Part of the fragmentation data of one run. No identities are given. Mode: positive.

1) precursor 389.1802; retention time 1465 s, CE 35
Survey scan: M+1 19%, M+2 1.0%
127.0481 61
144.9492 5
163.0014 3
187.0902 8
209.2448 7
227.1863 4
245.1839 3
253.1352 3
269.1282 100
270.9672 32
287.0442 35
288.3599 11
289.0407 55
353.1792 4
371.0125 30

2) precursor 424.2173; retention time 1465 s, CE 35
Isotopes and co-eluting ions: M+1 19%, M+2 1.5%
269.2308 3
288.9244 5
307.1420 10
371.0890 4
388.9212 100

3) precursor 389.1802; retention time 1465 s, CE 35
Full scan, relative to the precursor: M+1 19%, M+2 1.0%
127.0148 59
144.9175 5
163.0804 2
169.1738 3
186.9896 8
209.1881 7
227.0989 4
245.0926 3
253.0368 4
269.1312 100
271.0445 26
287.0294 46
288.8324 81
353.0502 5
370.9529 34

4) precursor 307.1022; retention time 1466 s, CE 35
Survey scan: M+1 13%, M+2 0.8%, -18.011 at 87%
99.0317 2
109.0626 8
127.0014 57
145.0208 12
153.0086 9
154.0702 9
155.1176 3
163.0447 10
177.0874 5
187.1099 27
195.0424 3
196.1029 3
196.9881 2
205.0284 79
253.0505 6
259.0560 3
260.0616 13
261.2076 11
271.0088 34
286.9734 4
288.2083 37
289.0450 100

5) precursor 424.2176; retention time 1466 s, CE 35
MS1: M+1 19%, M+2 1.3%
162.9176 2
269.1522 3
288.9091 4
306.3237 3
307.0018 13
371.1447 3
388.3479 18
389.0098 100
406.7671 4

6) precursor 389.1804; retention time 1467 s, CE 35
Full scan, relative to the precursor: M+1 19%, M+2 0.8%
127.0223 65
145.1253 5
163.1395 4
187.1252 7
209.1647 7
227.1961 3
245.1125 3
253.0041 5
269.1543 100
270.9183 32
287.0439 38
288.2874 10
288.9232 60
353.1852 4
370.3521 5
371.0824 24

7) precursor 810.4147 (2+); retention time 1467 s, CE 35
666.1177 21
666.9570 5
679.7883 51
680.4149 39
681.0884 17
722.6513 22
727.9121 7
736.3212 87
737.0888 100
787.7344 12
788.5023 12
793.1247 12
794.0102 7
801.7682 20
994.3655 8
1065.4817 13
1066.4811 7
1164.4032 29
1165.5078 18
1166.5642 6
1221.4846 11
1222.5806 11

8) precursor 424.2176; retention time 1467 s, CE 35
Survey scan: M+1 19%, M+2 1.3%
163.0679 2
270.2265 2
289.0022 3
289.8953 3
306.7795 8
308.0424 9
333.1868 6
372.0316 4
389.1483 20
389.9713 100
406.9177 11
407.7665 9

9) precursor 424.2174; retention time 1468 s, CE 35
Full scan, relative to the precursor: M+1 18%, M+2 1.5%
163.0032 2
269.1665 3
289.0510 4
306.9928 14
371.0797 4
388.2469 13
388.9669 100

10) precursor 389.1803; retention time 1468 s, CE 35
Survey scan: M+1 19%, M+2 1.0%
127.0293 67
144.9880 6
163.0374 4
169.0996 3
187.0691 8
207.1009 3
209.0731 6
227.2400 4
245.0935 2
253.0250 4
269.1130 100
270.9922 27
287.0090 38
288.8618 71
330.9035 3
347.0486 3
349.1738 2
353.0755 4
371.1095 28

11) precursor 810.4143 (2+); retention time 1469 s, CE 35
666.1343 14
679.8104 26
680.5435 28
681.5152 4
722.5942 14
723.7247 4
736.5905 100
737.6624 21
788.1003 14
789.0983 4
793.1851 7
794.1082 4
801.7871 14
802.5912 4
994.3911 3
1065.4434 8
1066.4651 6
1164.4888 14
1165.4823 11
1166.4573 3
1221.5306 7
1222.5681 5

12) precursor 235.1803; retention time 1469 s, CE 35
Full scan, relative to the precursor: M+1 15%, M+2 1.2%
86.0611 100
87.0802 50
151.1526 11
166.1202 88
221.1847 3

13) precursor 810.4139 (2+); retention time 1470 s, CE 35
666.0942 19
680.0678 82
680.9296 15
681.5679 7
722.4000 13
723.2530 13
727.6973 7
736.3972 100
737.0430 80
738.0325 7
788.0579 23
789.1973 8
793.2916 12
801.7653 22
994.4683 7
1065.4608 14
1066.4807 7
1164.4452 31
1165.4567 16
1166.5913 6
1221.4819 14
1222.4900 8

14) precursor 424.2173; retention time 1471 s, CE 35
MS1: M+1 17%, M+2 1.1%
163.0268 2
269.1544 3
289.1031 4
306.8066 16
371.0916 3
388.2477 15
388.9628 100
406.4302 4
407.0788 2

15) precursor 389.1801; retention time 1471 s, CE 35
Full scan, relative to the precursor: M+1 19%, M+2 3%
127.0481 63
144.9800 6
163.0827 10
187.0643 9
207.0806 9
209.1991 8
219.2052 3
227.0383 6
252.9865 4
269.1020 100
270.9617 30
287.0549 38
288.3409 13
288.9651 57
331.0530 3
342.8774 4
347.1481 3
349.0974 4
353.1982 4
370.3573 15
371.1252 32
372.1437 4

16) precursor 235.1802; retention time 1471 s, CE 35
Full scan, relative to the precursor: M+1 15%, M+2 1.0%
86.0796 100
87.0898 45
151.0106 9
166.0629 81

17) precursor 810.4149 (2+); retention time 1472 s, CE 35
456.2410 3
665.8688 6
666.5044 8
680.0789 50
681.1658 9
722.3302 6
723.0613 9
736.6144 100
737.5848 16
788.0782 15
789.0684 4
793.1724 6
794.0440 5
801.7370 14
994.5061 4
1065.4656 8
1066.4796 4
1164.4712 19
1165.4448 10
1166.5828 5
1221.4624 7
1222.5287 5

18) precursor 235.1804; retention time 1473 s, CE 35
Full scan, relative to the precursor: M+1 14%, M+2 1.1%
86.0563 100
87.0475 6
166.0360 8

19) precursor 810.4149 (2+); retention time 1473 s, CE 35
666.0933 12
666.9780 3
679.8896 30
680.5245 27
681.5147 4
722.6763 13
723.5731 3
736.6190 100
737.5991 19
788.0900 15
789.0194 6
792.8235 3
793.6259 5
801.9748 31
994.3835 4
1065.4791 8
1066.4207 4
1164.4397 17
1165.4763 10
1166.4883 4
1221.4961 9
1222.5452 5

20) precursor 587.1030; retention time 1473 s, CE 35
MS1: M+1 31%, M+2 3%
181.1297 4
191.0994 12
209.0043 5
233.1609 4
237.0631 81
246.9698 14
261.1236 22
265.0798 6
279.0495 27
313.1511 4
314.1652 4
367.0759 5
368.1270 13
369.1329 3
380.2397 6
398.4905 7
399.1741 4
416.4647 11
417.0862 100
449.0946 6
568.0842 14
569.1308 10

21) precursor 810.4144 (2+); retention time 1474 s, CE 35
308.1591 3
456.0789 2
665.8290 8
666.5341 7
680.0706 51
681.1041 11
722.4467 6
723.0566 7
727.7593 3
736.5909 100
737.5496 15
788.2497 12
793.2374 6
801.8626 11
994.3561 3
1065.4440 9
1066.4631 4
1164.4176 18
1165.4871 8
1166.5393 4
1221.4655 8
1222.6086 5

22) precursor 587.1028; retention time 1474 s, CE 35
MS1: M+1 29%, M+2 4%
181.0069 3
191.0568 11
209.1608 4
233.0225 2
237.0688 87
246.9855 6
261.0993 22
265.0260 6
279.0499 23
313.1007 7
367.0912 14
368.0463 4
379.0323 6
380.2043 2
397.0861 5
398.3389 3
399.0787 5
416.9814 100
449.1987 3
567.0057 20
568.1507 10
569.1902 3

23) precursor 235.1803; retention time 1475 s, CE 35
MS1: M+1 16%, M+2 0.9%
86.0593 100
87.0509 6
166.0912 10

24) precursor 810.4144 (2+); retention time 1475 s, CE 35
666.1948 15
666.9774 4
680.2094 60
681.0545 12
722.7245 14
723.5945 6
736.3531 42
737.0728 100
788.2451 16
789.0471 8
793.2916 5
794.0529 5
801.7974 33
802.4988 39
994.3820 5
1065.4591 8
1066.4817 8
1164.5044 19
1165.4802 20
1166.4767 6
1221.4791 6
1222.4734 9

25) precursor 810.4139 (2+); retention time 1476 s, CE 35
666.0972 21
667.0421 7
679.7975 50
680.5712 51
722.3932 12
723.1415 13
727.7328 5
736.3903 100
737.0621 86
737.9905 7
787.7993 15
788.5876 13
793.6497 13
802.0102 16
994.4595 6
1065.3960 14
1066.4817 6
1164.4751 31
1165.4836 20
1166.5625 7
1221.5612 13
1222.6235 8

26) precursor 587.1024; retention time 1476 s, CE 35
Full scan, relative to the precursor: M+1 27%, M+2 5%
191.1161 10
209.1034 5
233.0585 4
237.0209 91
246.9689 6
261.0521 23
264.9284 7
278.9967 22
313.1066 4
367.0399 8
368.0717 3
379.1456 4
397.1660 2
398.3073 2
399.0848 5
417.0103 100
418.0498 2
449.1048 4
567.1013 11
568.1259 7
569.1251 2

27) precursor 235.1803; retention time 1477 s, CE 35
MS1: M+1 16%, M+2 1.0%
86.0658 100
87.0476 6
166.0495 9

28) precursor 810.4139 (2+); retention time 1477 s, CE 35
666.1936 21
680.0950 79
680.9700 15
722.7121 21
723.5540 5
736.4207 76
737.0978 100
788.1884 20
788.9171 8
793.0660 6
793.9926 7
801.8069 59
802.5237 41
994.3984 6
995.4476 4
1065.4225 10
1066.4658 10
1164.4600 29
1165.4971 22
1166.5322 5
1221.4441 11
1222.5071 9

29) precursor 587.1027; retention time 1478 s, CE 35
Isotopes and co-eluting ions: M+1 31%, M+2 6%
181.0755 3
191.1139 11
209.1358 6
233.1397 3
237.0790 100
246.9250 6
261.1091 24
264.9904 6
271.0258 10
279.0745 24
313.0594 5
367.0650 9
368.1913 4
379.1371 3
398.8289 7
416.4578 12
417.1334 96
435.0202 3
449.0659 4
567.0029 12
568.1626 6
569.1929 6

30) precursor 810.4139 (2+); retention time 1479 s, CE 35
308.1776 3
665.8387 7
666.5659 9
680.1179 51
680.9834 11
722.6697 12
736.0947 5
736.8438 100
787.8102 4
788.4928 12
793.6417 5
801.8551 32
802.5131 25
994.4247 4
995.4470 3
1065.4089 7
1066.5299 6
1164.5305 18
1165.5436 13
1166.4431 4
1221.5469 8
1222.5977 5

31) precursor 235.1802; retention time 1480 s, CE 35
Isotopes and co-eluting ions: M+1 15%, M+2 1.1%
86.0710 100
87.0503 6
166.1408 8

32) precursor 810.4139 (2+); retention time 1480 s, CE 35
666.1063 12
679.8109 26
680.5257 28
681.4767 4
722.4158 5
723.0666 7
727.7272 3
736.6301 100
737.5684 18
788.0688 16
789.0180 6
792.9642 3
793.7559 6
801.8982 30
994.3655 4
1065.3318 8
1066.4435 4
1164.4486 21
1165.4972 11
1166.4813 4
1221.5215 8
1222.5256 6

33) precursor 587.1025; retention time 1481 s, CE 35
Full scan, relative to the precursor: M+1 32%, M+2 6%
180.9814 5
190.9930 10
219.0039 3
233.2038 3
237.0363 75
246.9190 9
261.0914 21
265.0630 5
271.1393 12
272.1226 13
273.2130 7
279.0857 22
287.1488 3
289.3129 3
399.0477 8
416.9846 100
425.3085 3
449.0332 6
467.3975 3
532.9102 3
568.2948 5
569.2325 13

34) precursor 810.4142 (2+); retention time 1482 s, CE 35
308.1925 4
666.1352 15
680.0931 61
681.1085 12
722.6170 16
723.5585 4
727.6602 5
736.5818 100
737.5711 34
788.1571 18
789.1318 5
793.5591 7
801.8358 27
802.6271 9
994.4056 5
1065.3629 9
1066.4729 5
1164.3723 20
1165.4941 15
1166.5815 5
1221.5349 8
1222.5635 6

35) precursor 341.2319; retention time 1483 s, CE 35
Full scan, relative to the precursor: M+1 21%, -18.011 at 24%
305.2136 12
323.1488 100

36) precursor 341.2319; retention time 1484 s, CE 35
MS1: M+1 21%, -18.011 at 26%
305.2546 15
323.1552 100

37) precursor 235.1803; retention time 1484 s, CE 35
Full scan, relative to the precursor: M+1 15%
86.0449 100
87.0318 6
166.0630 8

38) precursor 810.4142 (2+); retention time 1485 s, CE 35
665.9174 8
666.6115 10
680.1160 53
681.0363 11
722.6851 13
723.5121 3
736.6885 100
737.4843 18
787.8245 5
788.5797 12
793.1489 5
794.1019 4
801.7791 28
802.4666 33
994.5099 4
1065.4652 8
1066.4172 5
1164.4042 17
1165.4541 16
1166.5488 5
1221.5088 6
1222.5570 7

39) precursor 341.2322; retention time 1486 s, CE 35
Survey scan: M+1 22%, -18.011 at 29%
305.2523 15
323.1576 100

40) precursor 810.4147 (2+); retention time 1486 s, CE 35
308.1802 4
666.1527 13
679.7812 26
680.5184 27
722.7017 12
723.5780 3
728.5023 3
736.5373 100
737.5276 21
787.8063 9
788.5889 10
792.8011 3
793.5151 6
801.7502 12
994.3449 3
1065.3988 7
1066.4614 5
1164.4749 19
1165.4998 13
1166.5366 4
1221.5227 8
1222.5614 5

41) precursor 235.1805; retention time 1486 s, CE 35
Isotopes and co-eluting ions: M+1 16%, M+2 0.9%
86.0398 100
87.0450 7
166.0980 9

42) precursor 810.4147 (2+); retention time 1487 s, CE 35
666.2044 16
666.8885 5
679.8317 20
680.4865 53
722.7628 13
723.6187 4
728.0938 4
736.7070 100
737.4738 34
788.2010 14
789.0217 10
793.1653 4
794.0002 6
801.7805 24
802.4843 47
1065.4150 7
1066.3440 8
1164.3857 16
1165.5005 23
1166.5646 7
1221.5918 7
1222.5623 9

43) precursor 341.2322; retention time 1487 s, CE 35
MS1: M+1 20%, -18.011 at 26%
305.1747 15
323.1598 100

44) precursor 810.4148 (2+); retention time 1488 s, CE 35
666.1235 11
679.7866 27
680.5330 28
722.3422 6
722.9989 6
736.0764 6
736.7303 100
738.0845 4
788.1030 14
792.7182 3
793.3680 4
794.1721 3
801.5116 4
802.1346 10
994.4464 4
1065.4387 8
1066.5020 4
1164.4792 16
1165.5341 9
1166.4680 3
1221.4648 7
1222.5396 4

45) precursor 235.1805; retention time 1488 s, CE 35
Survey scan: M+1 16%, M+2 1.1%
86.0360 100
87.0531 6
166.0712 7

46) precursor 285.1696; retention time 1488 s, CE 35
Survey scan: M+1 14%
83.0563 3
91.0755 2
95.1030 5
111.0516 9
119.1590 3
129.1551 2
131.1061 3
133.1781 7
147.0699 10
149.0873 3
157.1419 13
165.0874 2
175.1321 28
193.0861 100
211.1021 88
267.1279 35

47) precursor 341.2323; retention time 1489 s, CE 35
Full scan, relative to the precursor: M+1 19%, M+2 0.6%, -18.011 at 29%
305.1773 14
323.1780 100

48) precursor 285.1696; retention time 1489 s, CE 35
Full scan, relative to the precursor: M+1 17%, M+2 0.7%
83.0270 3
91.1213 3
95.0604 5
105.1133 2
111.0046 9
119.1270 4
121.1515 2
129.1206 3
131.0038 4
133.1741 7
147.1011 11
149.1830 2
157.0801 13
165.0718 3
175.0760 28
193.1191 100
194.1067 8
211.1087 74
212.0972 7
267.1268 41
268.1588 2

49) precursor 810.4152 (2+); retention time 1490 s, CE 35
665.8844 10
666.6250 7
680.0604 49
681.0043 11
722.6526 14
723.5636 4
728.1796 3
736.5709 100
737.5717 18
788.0154 16
788.9031 4
793.4874 6
801.8130 13
802.5327 2
994.5213 4
1065.4252 7
1066.4757 5
1164.4434 17
1165.4745 11
1166.4980 4
1221.4485 8
1222.5404 6

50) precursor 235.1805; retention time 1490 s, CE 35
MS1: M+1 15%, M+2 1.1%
86.0585 100
87.0688 50
151.0086 10
166.0215 80
221.2144 3

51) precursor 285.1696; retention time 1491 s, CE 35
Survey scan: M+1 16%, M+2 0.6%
83.0077 3
91.1100 3
95.0064 5
105.0901 3
110.9003 10
119.0520 3
129.1357 2
131.1707 5
133.0405 9
147.1938 11
149.1163 3
157.1099 14
165.1470 2
175.0574 30
176.1688 2
193.0836 100
194.0945 9
211.1025 76
212.0984 6
249.2226 2
267.1199 39
268.1537 2

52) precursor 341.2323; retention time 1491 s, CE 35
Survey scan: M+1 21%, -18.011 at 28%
305.2154 15
323.1461 100

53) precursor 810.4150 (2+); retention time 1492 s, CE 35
666.0727 12
666.8498 3
680.0834 53
681.0087 10
722.6107 13
723.6058 3
727.6760 4
728.4600 3
736.6201 100
737.4426 14
738.0536 6
788.1180 18
793.5955 9
801.8198 15
994.4285 4
1065.4453 9
1066.5364 5
1164.4462 20
1165.4211 13
1166.5009 3
1221.4441 8
1222.5490 5

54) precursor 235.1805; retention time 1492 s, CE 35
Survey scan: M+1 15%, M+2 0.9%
86.0587 100
87.0680 52
151.0134 9
166.0707 65
221.0869 3

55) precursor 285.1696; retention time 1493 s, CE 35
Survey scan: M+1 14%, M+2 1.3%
83.0452 3
91.0771 2
110.9805 10
119.0786 3
129.0567 2
147.1129 10
165.1235 2
175.1371 28
176.1978 3
193.0573 100
194.2117 9
211.1234 77
212.2401 8
267.1512 40
268.2810 2

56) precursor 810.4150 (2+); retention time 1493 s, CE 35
665.8745 12
666.5898 13
680.0632 83
681.0635 20
722.3627 13
722.9876 13
723.6431 6
727.7237 5
736.3859 100
737.0952 99
788.1502 28
789.2036 5
793.2080 14
801.8582 25
994.3727 6
1065.4401 12
1066.5023 6
1164.5134 31
1165.5339 19
1166.4929 6
1221.5547 14
1222.6228 9

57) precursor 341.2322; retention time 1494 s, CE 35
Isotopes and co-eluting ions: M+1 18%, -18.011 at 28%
305.2767 13
323.1710 100

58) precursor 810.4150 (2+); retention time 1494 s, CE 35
665.9149 7
666.6121 13
679.7949 20
680.5193 50
722.3922 5
723.0342 13
736.7006 100
737.4969 29
788.2204 16
789.1168 4
793.2481 5
793.9438 6
801.8223 30
802.5963 41
994.4763 4
1065.4116 6
1066.3984 9
1164.4023 15
1165.5186 20
1166.5686 6
1221.4397 7
1222.5786 9

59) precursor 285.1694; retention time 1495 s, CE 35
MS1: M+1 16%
82.9870 3
91.1025 2
95.0185 5
105.0897 2
111.1116 9
129.1012 3
131.1175 3
133.0862 7
147.1039 11
149.1084 2
157.0934 14
165.2140 3
175.1035 27
176.1338 2
193.1430 100
194.1354 9
211.1458 75
212.2540 7
249.2822 2
267.1429 44

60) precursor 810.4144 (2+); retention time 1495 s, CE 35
308.2395 4
666.1125 21
680.1070 84
681.1335 15
722.5699 19
723.5796 7
727.9371 9
736.3766 100
737.0680 86
738.1176 5
787.8837 16
788.6243 12
793.5364 10
801.7214 22
994.3750 6
1065.4250 14
1066.5851 10
1164.4506 33
1165.4702 17
1166.5486 7
1221.4916 11
1222.5239 11

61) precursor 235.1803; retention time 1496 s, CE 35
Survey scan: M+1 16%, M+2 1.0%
86.0817 100
87.0376 6
166.0635 8

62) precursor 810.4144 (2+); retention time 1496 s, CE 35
665.8050 7
666.5195 9
680.3109 59
722.7450 13
723.5905 4
728.0235 4
736.7187 100
737.5333 21
787.8179 5
788.5942 18
793.1834 5
793.9413 4
801.8486 34
802.5298 31
995.4022 4
1065.4529 7
1066.3813 7
1164.4462 17
1165.5020 17
1166.5657 5
1221.4458 5
1222.4819 8

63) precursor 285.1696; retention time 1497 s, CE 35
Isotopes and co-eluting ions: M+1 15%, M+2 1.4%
83.1124 2
95.0374 5
105.1264 2
110.9373 8
119.1273 2
131.1563 3
133.0623 6
147.1067 9
149.0678 3
157.0737 13
165.2025 4
175.1037 26
193.0836 100
194.1968 6
211.1196 71
212.1962 6
243.2098 3
249.2157 2
267.0834 80
268.0897 2

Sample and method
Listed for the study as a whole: Jatropha curcas, blank sample
Instrument: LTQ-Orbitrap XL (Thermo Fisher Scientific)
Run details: tissue: fruit; dev stage: stage 1 (female flower-buds); isolate: KDRI2022_SE15_JC0001; organism: Jatropha curcas
Title: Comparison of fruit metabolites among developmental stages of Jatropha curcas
